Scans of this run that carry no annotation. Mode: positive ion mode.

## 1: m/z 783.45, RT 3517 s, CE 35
771.69 / 100%; 657.07 / 66%; 647.33 / 61%; 697.82 / 55%; 651.15 / 51%; 714.56 / 49%; 454.97 / 47%; 331.10 / 24%; 615.48 / 14%; 644.87 / 12%; 715.58 / 11%; 439.53 / 9%; 457.40 / 8%; 625.33 / 6%

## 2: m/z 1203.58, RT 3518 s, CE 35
882.51 / 100%; 1046.13 / 96%; 1072.30 / 76%; 1185.71 / 67%; 1125.27 / 62%; 449.47 / 48%; 1144.55 / 41%; 900.58 / 34%; 353.86 / 24%; 847.51 / 24%; 1182.78 / 17%

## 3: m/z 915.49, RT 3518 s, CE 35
867.19 / 100%; 875.38 / 78%; 679.54 / 65%; 542.26 / 27%; 872.46 / 20%; 529.40 / 19%

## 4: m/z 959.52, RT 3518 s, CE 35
904.11 / 100%; 817.34 / 64%; 899.77 / 36%; 945.42 / 35%; 635.23 / 30%; 415.37 / 19%; 902.50 / 16%; 785.45 / 14%; 487.35 / 10%; 841.67 / 10%

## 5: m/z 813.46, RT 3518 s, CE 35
616.24 / 100%; 597.35 / 66%; 615.22 / 66%; 439.54 / 64%; 440.54 / 37%; 598.47 / 31%; 421.58 / 25%; 751.97 / 20%; 458.39 / 20%; 364.43 / 16%; 404.43 / 15%; 796.66 / 14%; 270.35 / 12%; 634.55 / 12%; 606.39 / 11%; 570.41 / 11%; 457.30 / 11%; 770.90 / 9%

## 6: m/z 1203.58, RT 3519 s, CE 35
1124.26 / 100%; 804.81 / 22%

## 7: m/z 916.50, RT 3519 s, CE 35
823.24 / 100%; 836.82 / 74%; 329.26 / 58%; 559.43 / 42%; 439.22 / 36%; 857.97 / 35%; 461.41 / 32%; 854.58 / 18%; 701.19 / 11%

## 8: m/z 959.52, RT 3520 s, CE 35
413.64 / 100%; 286.68 / 77%; 424.63 / 23%

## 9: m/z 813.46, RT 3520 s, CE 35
616.27 / 100%; 598.47 / 83%; 615.29 / 71%; 597.39 / 68%; 439.10 / 65%; 722.95 / 55%; 762.63 / 48%; 458.36 / 45%; 580.65 / 34%; 796.48 / 34%; 652.10 / 30%; 440.32 / 27%; 404.79 / 24%; 421.71 / 24%; 735.85 / 23%; 422.43 / 21%; 457.29 / 19%; 282.27 / 17%

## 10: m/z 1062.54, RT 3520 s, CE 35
757.55 / 100%; 1043.60 / 9%; 356.61 / 8%; 774.66 / 8%

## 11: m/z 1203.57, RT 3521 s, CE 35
1129.10 / 100%; 633.30 / 81%; 1117.50 / 72%; 841.50 / 47%; 1034.88 / 27%; 872.01 / 26%; 763.22 / 25%; 1185.07 / 23%; 1127.50 / 14%

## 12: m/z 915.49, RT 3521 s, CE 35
765.67 / 100%; 879.86 / 83%; 461.63 / 68%; 878.12 / 46%; 857.69 / 38%; 700.59 / 36%; 879.11 / 32%; 833.21 / 32%; 567.40 / 25%; 734.53 / 22%; 717.18 / 20%; 443.05 / 12%; 818.62 / 11%; 898.27 / 6%; 310.98 / 4%

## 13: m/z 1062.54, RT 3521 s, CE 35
725.40 / 100%; 987.79 / 75%; 973.06 / 62%; 1006.32 / 37%; 997.29 / 32%

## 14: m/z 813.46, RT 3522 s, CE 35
439.15 / 100%; 616.37 / 82%; 797.08 / 75%; 588.49 / 65%; 777.66 / 51%; 457.29 / 38%; 458.63 / 37%; 597.40 / 30%; 404.21 / 30%; 615.37 / 29%; 598.59 / 29%; 440.48 / 27%; 734.46 / 24%; 778.38 / 24%; 421.98 / 24%; 726.91 / 23%; 709.25 / 21%; 795.92 / 19%

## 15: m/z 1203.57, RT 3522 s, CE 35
1171.66 / 100%; 1159.67 / 86%; 1112.93 / 71%; 649.67 / 51%; 1088.57 / 48%; 704.50 / 45%; 1186.09 / 44%; 954.99 / 42%; 685.76 / 42%; 1168.81 / 41%; 758.53 / 39%; 1186.80 / 36%; 729.30 / 35%; 889.48 / 34%; 1041.55 / 26%; 1153.78 / 25%; 937.75 / 24%; 1004.71 / 22%

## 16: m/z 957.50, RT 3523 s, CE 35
937.82 / 100%; 902.74 / 62%; 877.14 / 56%; 613.21 / 40%; 811.36 / 28%; 686.13 / 25%; 435.65 / 24%; 936.23 / 23%; 647.19 / 22%; 641.56 / 20%; 727.34 / 16%; 397.58 / 15%; 837.41 / 11%; 912.48 / 8%; 753.69 / 8%

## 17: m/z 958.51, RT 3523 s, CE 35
727.74 / 100%; 940.71 / 58%; 494.96 / 28%

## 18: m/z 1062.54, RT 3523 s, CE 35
1043.24 / 100%; 965.20 / 8%; 1035.92 / 6%; 974.23 / 5%

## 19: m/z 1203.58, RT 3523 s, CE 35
1091.55 / 100%; 431.33 / 41%; 575.59 / 34%; 1046.32 / 17%

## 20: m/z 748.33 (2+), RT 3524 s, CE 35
719.57 / 100%; 887.91 / 74%; 739.95 / 59%; 832.52 / 47%; 704.35 / 37%; 716.04 / 33%; 301.18 / 28%; 462.24 / 28%; 724.15 / 23%; 792.19 / 23%; 1353.07 / 19%; 529.38 / 15%; 1337.95 / 11%; 730.18 / 10%; 702.67 / 8%; 870.61 / 7%; 456.37 / 6%; 712.19 / 6%

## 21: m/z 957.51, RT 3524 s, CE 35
910.53 / 100%; 917.31 / 19%; 927.50 / 18%; 894.69 / 17%; 892.83 / 11%; 826.43 / 9%; 437.50 / 3%

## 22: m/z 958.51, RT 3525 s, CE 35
924.74 / 100%; 638.15 / 74%; 849.51 / 71%; 495.18 / 68%; 939.85 / 67%; 663.61 / 49%; 524.40 / 47%; 815.84 / 28%; 529.30 / 27%; 329.84 / 26%; 794.53 / 17%; 470.56 / 16%; 676.38 / 13%

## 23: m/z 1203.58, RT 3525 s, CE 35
1147.30 / 100%; 930.67 / 8%; 441.20 / 6%; 812.75 / 4%

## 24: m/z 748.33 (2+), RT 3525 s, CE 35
626.22 / 100%; 657.14 / 81%; 776.56 / 63%; 942.03 / 44%; 877.57 / 17%

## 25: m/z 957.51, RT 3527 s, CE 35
631.61 / 100%; 857.28 / 98%; 903.38 / 77%; 931.34 / 28%; 432.31 / 25%; 278.50 / 20%; 364.72 / 17%

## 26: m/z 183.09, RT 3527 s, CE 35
164.91 / 100%; 146.93 / 48%; 128.87 / 11%

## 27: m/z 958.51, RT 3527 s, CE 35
610.65 / 100%; 913.93 / 85%; 942.62 / 74%; 503.68 / 63%; 775.26 / 55%; 778.22 / 55%; 940.03 / 54%; 931.62 / 38%; 762.57 / 23%; 899.88 / 22%; 410.95 / 12%; 671.35 / 7%; 430.38 / 7%; 753.86 / 6%; 383.18 / 5%

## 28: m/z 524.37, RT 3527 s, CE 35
506.44 / 100%; 184.02 / 11%

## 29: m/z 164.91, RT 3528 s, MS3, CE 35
146.90 / 100%; 128.99 / 28%; 86.89 / 2%; 111.18 / 2%

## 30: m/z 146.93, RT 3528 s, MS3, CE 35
68.96 / 100%; 128.77 / 43%; 138.62 / 9%

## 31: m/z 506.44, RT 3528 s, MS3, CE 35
447.45 / 100%; 181.02 / 16%; 380.06 / 8%; 166.13 / 7%; 162.88 / 5%; 311.53 / 4%

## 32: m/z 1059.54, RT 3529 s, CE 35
529.72 / 100%; 912.92 / 92%; 995.83 / 86%; 913.56 / 60%; 792.19 / 33%; 504.93 / 26%; 745.44 / 24%

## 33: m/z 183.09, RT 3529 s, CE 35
164.91 / 100%; 146.88 / 48%; 128.94 / 8%; 110.88 / 2%

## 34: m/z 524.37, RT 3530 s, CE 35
506.40 / 100%; 184.04 / 15%; 443.23 / 7%; 322.33 / 3%; 492.02 / 2%

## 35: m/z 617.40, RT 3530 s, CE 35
423.32 / 100%; 599.54 / 56%; 598.82 / 24%; 405.34 / 16%; 579.71 / 14%; 441.50 / 10%; 217.19 / 9%; 191.17 / 8%; 219.51 / 7%; 581.46 / 7%; 233.05 / 7%; 215.37 / 6%; 605.45 / 6%; 231.12 / 5%; 214.74 / 5%; 513.76 / 4%; 569.09 / 4%; 574.25 / 4%

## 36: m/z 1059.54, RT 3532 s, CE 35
1047.09 / 100%; 1041.85 / 27%; 962.36 / 20%; 814.43 / 19%; 856.40 / 15%; 1034.28 / 14%

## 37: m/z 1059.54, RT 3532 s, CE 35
950.48 / 100%; 1012.67 / 82%; 734.27 / 50%; 1035.34 / 36%; 398.31 / 28%; 909.30 / 16%

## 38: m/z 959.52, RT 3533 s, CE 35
382.98 / 100%; 756.23 / 38%; 598.38 / 35%

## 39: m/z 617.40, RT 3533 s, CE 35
423.40 / 100%; 599.39 / 67%; 215.32 / 24%; 441.39 / 16%; 233.17 / 13%; 217.11 / 10%; 592.28 / 9%; 488.57 / 6%; 301.04 / 4%; 405.43 / 4%; 325.27 / 4%; 229.00 / 4%; 443.77 / 4%; 341.27 / 3%; 281.39 / 3%; 590.57 / 3%; 269.09 / 3%; 191.29 / 3%

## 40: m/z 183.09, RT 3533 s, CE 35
164.98 / 100%; 146.84 / 51%; 128.96 / 11%

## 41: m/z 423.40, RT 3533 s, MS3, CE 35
191.39 / 100%; 177.24 / 73%; 405.51 / 61%; 232.84 / 55%; 173.21 / 51%; 313.32 / 50%; 219.36 / 43%; 287.43 / 37%; 163.45 / 35%; 323.57 / 33%; 295.37 / 31%; 214.92 / 27%; 151.13 / 21%; 145.01 / 16%; 253.20 / 16%; 189.30 / 16%; 231.37 / 16%; 365.50 / 15%

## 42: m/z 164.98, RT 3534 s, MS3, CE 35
146.88 / 100%; 129.01 / 32%; 90.82 / 2%

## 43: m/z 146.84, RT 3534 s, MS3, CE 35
68.90 / 100%; 128.90 / 27%; 127.35 / 9%; 82.86 / 4%; 110.94 / 2%

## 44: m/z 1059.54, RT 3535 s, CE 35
392.59 / 100%; 328.97 / 71%

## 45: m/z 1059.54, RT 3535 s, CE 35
934.25 / 100%; 810.69 / 14%; 783.80 / 10%

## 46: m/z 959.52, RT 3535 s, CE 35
899.58 / 100%; 842.16 / 79%; 881.08 / 59%; 338.51 / 50%; 328.80 / 30%; 924.46 / 27%; 871.25 / 23%; 486.33 / 21%; 507.17 / 18%; 443.03 / 17%; 944.27 / 15%; 850.59 / 6%; 633.35 / 6%

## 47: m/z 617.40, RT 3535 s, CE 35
423.41 / 100%; 599.37 / 58%; 233.12 / 10%; 441.13 / 7%; 269.57 / 6%; 405.46 / 6%; 353.34 / 5%; 545.73 / 5%; 326.80 / 4%; 487.25 / 4%; 484.47 / 4%; 199.40 / 4%; 557.21 / 3%; 333.31 / 3%; 490.04 / 3%; 525.33 / 3%; 506.61 / 2%; 255.39 / 2%

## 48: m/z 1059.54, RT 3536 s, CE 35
1047.52 / 100%; 1043.52 / 64%; 749.75 / 57%; 603.30 / 50%; 684.88 / 47%; 929.48 / 46%; 1041.96 / 32%; 931.31 / 31%; 915.68 / 20%

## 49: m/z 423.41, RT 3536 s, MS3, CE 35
215.03 / 100%; 405.41 / 77%; 233.11 / 64%; 297.73 / 38%; 160.85 / 28%; 341.36 / 26%; 191.39 / 24%; 277.23 / 21%; 259.29 / 20%; 231.15 / 18%; 327.30 / 17%; 253.21 / 13%; 403.37 / 13%; 299.26 / 12%; 367.60 / 12%; 349.37 / 7%; 213.25 / 7%; 204.97 / 6%

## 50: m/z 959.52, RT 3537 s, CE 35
906.63 / 100%; 772.45 / 73%; 941.15 / 69%; 769.51 / 66%; 439.50 / 57%; 813.15 / 55%; 899.82 / 55%; 802.51 / 39%; 942.35 / 38%; 671.72 / 33%; 579.79 / 30%; 699.39 / 20%; 861.50 / 17%; 476.34 / 11%; 421.25 / 11%; 653.73 / 10%; 631.02 / 7%

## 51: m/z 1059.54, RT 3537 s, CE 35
1029.54 / 100%; 1046.10 / 56%; 953.49 / 14%; 901.79 / 10%; 811.93 / 6%

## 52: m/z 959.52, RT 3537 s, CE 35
572.72 / 100%; 742.87 / 96%; 513.93 / 55%; 617.26 / 48%; 457.45 / 43%; 841.52 / 39%; 941.83 / 38%; 879.88 / 30%; 828.43 / 23%; 839.76 / 20%; 444.05 / 18%; 485.26 / 15%; 615.20 / 15%

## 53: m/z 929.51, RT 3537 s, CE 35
911.53 / 100%; 783.03 / 77%; 882.65 / 51%; 675.50 / 17%; 366.98 / 12%; 282.23 / 8%; 781.82 / 5%

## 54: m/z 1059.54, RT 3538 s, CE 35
963.57 / 100%; 979.62 / 87%; 932.91 / 71%; 987.75 / 56%

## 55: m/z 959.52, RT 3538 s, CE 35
797.33 / 100%; 937.05 / 58%; 457.47 / 46%; 944.27 / 22%; 785.41 / 16%

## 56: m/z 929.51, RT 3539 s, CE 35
831.10 / 100%; 738.58 / 58%; 897.80 / 54%; 389.00 / 11%

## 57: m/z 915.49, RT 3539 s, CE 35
816.63 / 100%; 635.14 / 74%; 897.54 / 43%; 879.18 / 42%; 589.51 / 39%; 358.36 / 33%; 364.26 / 31%; 601.82 / 31%; 341.37 / 29%; 773.59 / 28%; 833.17 / 27%; 851.45 / 23%; 630.21 / 17%

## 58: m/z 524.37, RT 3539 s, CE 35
506.43 / 100%; 184.03 / 14%

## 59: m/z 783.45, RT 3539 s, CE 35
670.79 / 100%; 766.24 / 94%; 584.84 / 91%; 653.36 / 87%; 773.87 / 84%; 764.98 / 62%; 729.53 / 45%; 684.14 / 34%; 590.74 / 32%; 599.79 / 28%; 615.85 / 23%; 546.35 / 22%; 548.77 / 20%; 457.31 / 17%; 747.41 / 12%; 555.59 / 11%

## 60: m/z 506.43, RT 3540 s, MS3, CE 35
447.35 / 100%; 431.09 / 14%; 267.11 / 9%; 282.32 / 9%; 311.50 / 7%; 334.76 / 7%

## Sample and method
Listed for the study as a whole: food metagenome, blank sample
Acquired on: LTQ-FT (Thermo Fisher Scientific)
Run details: organism: food metagenome; food: Pork hum
Study: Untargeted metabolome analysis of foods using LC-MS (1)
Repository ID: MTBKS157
